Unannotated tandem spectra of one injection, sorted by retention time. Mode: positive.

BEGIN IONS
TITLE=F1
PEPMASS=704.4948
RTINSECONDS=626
81.0312 69
87.0427 84
115.0750 77
117.0920 112
157.1186 82
365.1353 999
366.1364 163
677.4481 69
686.8060 155
687.1340 108
698.8087 81
701.4004 72
701.4697 86
702.5303 67
END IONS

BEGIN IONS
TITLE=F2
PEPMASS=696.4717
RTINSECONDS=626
87.0421 235
115.0761 107
157.1291 96
229.1402 124
438.2887 155
466.3079 102
525.3560 118
559.5170 146
560.5306 124
692.7940 198
693.4545 234
693.5688 98
694.8240 88
696.4749 999
END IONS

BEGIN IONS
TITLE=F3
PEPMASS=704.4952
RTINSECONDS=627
87.0430 145
99.0830 138
117.0910 123
214.1393 83
247.8302 93
365.1366 999
366.1373 172
447.2962 110
496.8316 88
554.3640 93
621.4164 118
679.4584 116
686.7998 143
704.4928 310
END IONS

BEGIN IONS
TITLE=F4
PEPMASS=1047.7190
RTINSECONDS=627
87.0442 100
203.1297 36
737.5111 44
793.5206 40
795.5406 40
853.5894 38
1018.7153 71
1019.2068 75
1024.7129 50
1044.2423 132
1044.7397 244
1045.2512 111
1045.7515 165
1047.7188 999
END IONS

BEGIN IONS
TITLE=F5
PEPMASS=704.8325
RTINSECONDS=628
81.0305 127
87.0439 301
117.0929 169
186.1236 107
233.1817 148
267.1775 128
286.8621 103
365.1356 999
366.1413 117
389.2574 103
505.3351 128
686.8024 172
687.1385 161
704.8320 277
END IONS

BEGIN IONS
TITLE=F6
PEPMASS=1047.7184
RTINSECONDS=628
679.4548 33
853.5864 31
1019.2338 28
1019.6931 33
1020.2294 33
1023.6708 38
1024.2004 44
1024.7106 39
1044.2325 209
1044.6219 44
1044.7372 142
1045.2478 139
1045.7469 134
1047.7233 999
END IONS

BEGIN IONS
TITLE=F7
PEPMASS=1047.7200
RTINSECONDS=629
87.0434 32
117.0890 34
255.1508 23
603.4016 23
795.5374 29
853.5964 22
854.5934 23
1023.7050 45
1024.2037 45
1044.2329 145
1044.7297 145
1045.2450 98
1045.7367 140
1047.7222 999
END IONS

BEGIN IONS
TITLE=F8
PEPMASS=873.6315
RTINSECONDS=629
337.1058 102
559.5188 999
560.5175 305
561.5325 64
843.5686 37
870.6055 66
871.1316 45
871.5923 60
END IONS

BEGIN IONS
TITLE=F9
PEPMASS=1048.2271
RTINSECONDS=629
87.0425 83
203.1297 35
255.1627 33
564.3785 35
911.6282 50
1023.7062 32
1024.2020 59
1044.2444 109
1044.7305 204
1045.2466 182
1045.7595 171
1046.2538 130
1046.7054 892
1048.2313 999
END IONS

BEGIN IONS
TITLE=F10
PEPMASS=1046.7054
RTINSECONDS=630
87.0424 75
157.1214 35
621.4157 39
679.4586 36
680.4687 36
737.4926 38
795.5437 58
997.6797 36
1023.6885 49
1024.2102 64
1024.6931 42
1044.2346 191
1044.7344 265
1046.7074 999
END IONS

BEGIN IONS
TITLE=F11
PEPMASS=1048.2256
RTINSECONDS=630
87.0427 34
679.4509 35
737.4997 26
853.5991 38
911.6204 28
1023.6898 49
1024.7035 39
1044.2257 82
1044.7164 115
1045.2487 163
1045.7528 142
1046.2573 64
1046.6986 523
1048.2233 999
END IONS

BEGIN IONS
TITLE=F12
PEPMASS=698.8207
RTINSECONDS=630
87.0439 445
99.0789 293
117.0899 486
186.1222 298
267.1807 302
305.8662 290
389.2536 372
559.5172 699
560.5226 583
695.4798 363
696.1273 719
696.4615 999
696.8049 513
697.1391 455
END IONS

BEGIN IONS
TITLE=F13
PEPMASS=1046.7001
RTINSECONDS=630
87.0435 125
101.0955 36
117.0875 37
679.4587 36
853.5817 54
911.6346 43
969.6666 42
1023.7083 43
1024.1917 85
1024.7045 84
1042.8008 45
1044.2240 162
1044.7343 258
1046.7031 999
END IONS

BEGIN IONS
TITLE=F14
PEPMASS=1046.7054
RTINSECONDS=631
87.0443 100
175.1336 30
233.1777 35
505.3378 39
679.4586 36
853.5712 32
911.6325 31
1023.7084 42
1042.7587 49
1043.2888 34
1044.2311 174
1044.7338 170
1045.1467 39
1046.7084 999
END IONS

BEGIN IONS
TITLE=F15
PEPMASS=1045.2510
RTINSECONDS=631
87.0447 361
117.0919 150
166.1294 143
175.1343 151
447.2932 116
563.3748 122
621.4257 129
737.5126 115
795.5350 137
796.5413 126
911.6554 121
1023.7084 165
1024.1903 146
1045.2423 999
END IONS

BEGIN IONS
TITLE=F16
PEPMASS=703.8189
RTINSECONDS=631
87.0437 284
117.0903 769
175.1317 256
247.8307 292
267.1780 328
302.2090 270
325.2195 379
365.1371 999
438.2827 306
447.2968 278
505.3345 290
621.4130 331
679.4578 320
703.8143 322
END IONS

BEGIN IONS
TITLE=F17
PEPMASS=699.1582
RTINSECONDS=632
81.0305 637
87.0435 753
99.0802 999
117.0917 762
175.1348 865
186.1234 459
247.8315 643
286.8632 531
389.2459 427
447.2963 655
505.3348 528
621.4160 575
696.1420 738
696.4803 691
END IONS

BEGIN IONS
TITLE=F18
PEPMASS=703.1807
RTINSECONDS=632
87.0429 613
117.0911 489
186.1271 647
267.1804 503
365.1362 999
409.2700 614
438.2901 491
447.2923 605
496.3301 592
505.3352 497
563.3812 735
621.4142 489
679.4617 698
699.4760 513
END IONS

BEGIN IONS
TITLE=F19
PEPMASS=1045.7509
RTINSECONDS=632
87.0435 312
117.0901 247
389.2482 202
563.3765 168
621.4249 274
737.4938 204
853.5867 215
1023.6913 204
1024.2128 261
1024.7024 239
1041.7605 206
1042.2468 198
1044.2280 813
1045.7524 999
END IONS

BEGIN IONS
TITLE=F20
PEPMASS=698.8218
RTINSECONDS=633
81.0313 529
87.0426 563
117.0889 886
157.1226 525
186.1238 615
247.8285 625
267.1812 738
305.8688 662
447.2889 748
467.3082 577
505.3275 553
563.3730 831
696.1395 879
696.4754 999
END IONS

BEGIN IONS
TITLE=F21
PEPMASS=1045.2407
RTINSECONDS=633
81.0308 238
87.0436 425
117.0907 177
447.2947 254
505.3324 208
563.3727 175
621.4198 287
679.4550 226
737.5009 173
795.5369 283
853.5927 233
911.6207 252
1023.6946 271
1045.2493 999
END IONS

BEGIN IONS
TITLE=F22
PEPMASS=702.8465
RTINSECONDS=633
81.0304 618
117.0908 999
215.1459 579
233.1746 697
305.8727 643
365.1374 666
438.2888 585
447.2934 718
467.3054 588
496.3301 727
563.3788 745
621.4202 611
679.4545 959
699.4661 710
END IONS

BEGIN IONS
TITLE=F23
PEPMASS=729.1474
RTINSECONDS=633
87.0428 61
685.4289 999
686.4385 403
687.4361 75
706.1476 422
706.4838 386
706.8151 189
707.1539 188
707.4883 113
725.4702 54
725.5867 62
725.8272 151
727.4742 412
727.5846 65
END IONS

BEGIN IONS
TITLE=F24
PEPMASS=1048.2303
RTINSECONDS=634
87.0429 13
101.0953 14
117.0914 16
447.2903 16
621.4227 14
853.5947 21
969.6702 16
1044.2307 45
1044.7246 35
1045.2450 130
1045.7550 171
1046.2584 115
1046.7069 184
1048.2318 999
END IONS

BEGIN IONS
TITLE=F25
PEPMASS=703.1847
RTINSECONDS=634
87.0442 545
99.0798 492
117.0912 719
365.1382 999
389.2499 664
438.2911 537
447.2953 887
467.3125 568
505.3406 513
563.3716 532
621.4196 637
679.4568 871
699.4761 488
699.9804 478
END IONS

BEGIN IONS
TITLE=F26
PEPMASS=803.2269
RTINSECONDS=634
81.0305 33
99.0819 33
101.0701 39
175.1357 52
267.1752 32
380.2625 36
389.2524 43
467.3102 38
505.3292 32
525.3507 38
737.5018 55
801.2350 49
801.5727 179
803.2188 999
END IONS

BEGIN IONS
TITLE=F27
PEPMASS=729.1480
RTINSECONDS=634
87.0449 87
685.4360 999
686.4361 430
687.4487 148
706.1553 305
706.4906 616
706.8196 407
707.1490 192
725.1655 84
725.5061 100
725.8298 141
726.1658 127
726.4766 113
727.4781 242
END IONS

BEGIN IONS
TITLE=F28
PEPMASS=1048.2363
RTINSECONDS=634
87.0437 19
621.4216 32
679.4622 23
737.5099 31
795.5598 16
853.5884 17
969.6696 17
1044.2216 16
1044.7363 21
1045.2529 110
1045.7593 141
1046.2605 102
1046.7106 187
1048.2335 999
END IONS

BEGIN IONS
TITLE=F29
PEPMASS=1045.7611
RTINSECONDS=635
87.0429 131
175.1329 100
233.1740 108
563.3749 116
621.4257 195
679.4594 187
737.5075 160
795.5431 118
796.5443 117
853.5884 309
911.6502 153
1043.7920 101
1044.2355 247
1045.7557 999
END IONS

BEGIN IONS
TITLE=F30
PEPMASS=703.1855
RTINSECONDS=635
87.0438 690
117.0912 933
175.1350 666
365.1403 999
389.2529 741
409.2669 666
438.2880 764
447.2928 955
467.3110 807
505.3330 807
563.3795 933
621.4188 749
679.4599 914
699.4895 768
END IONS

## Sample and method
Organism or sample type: Homo sapiens
MS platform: maXis
Preparation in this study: Fecal extraction by standard SOP; Dionex UHPLC with Kinetex C18 column (50x2.1 mm), water/acetonitrile with 0.1% formic acid gradient, 13 min; Bruker maXis Impact HD qTOF, m/z 80-2000, data-dependent MS/MS.
Material: feces
Data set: Danone fermentation study
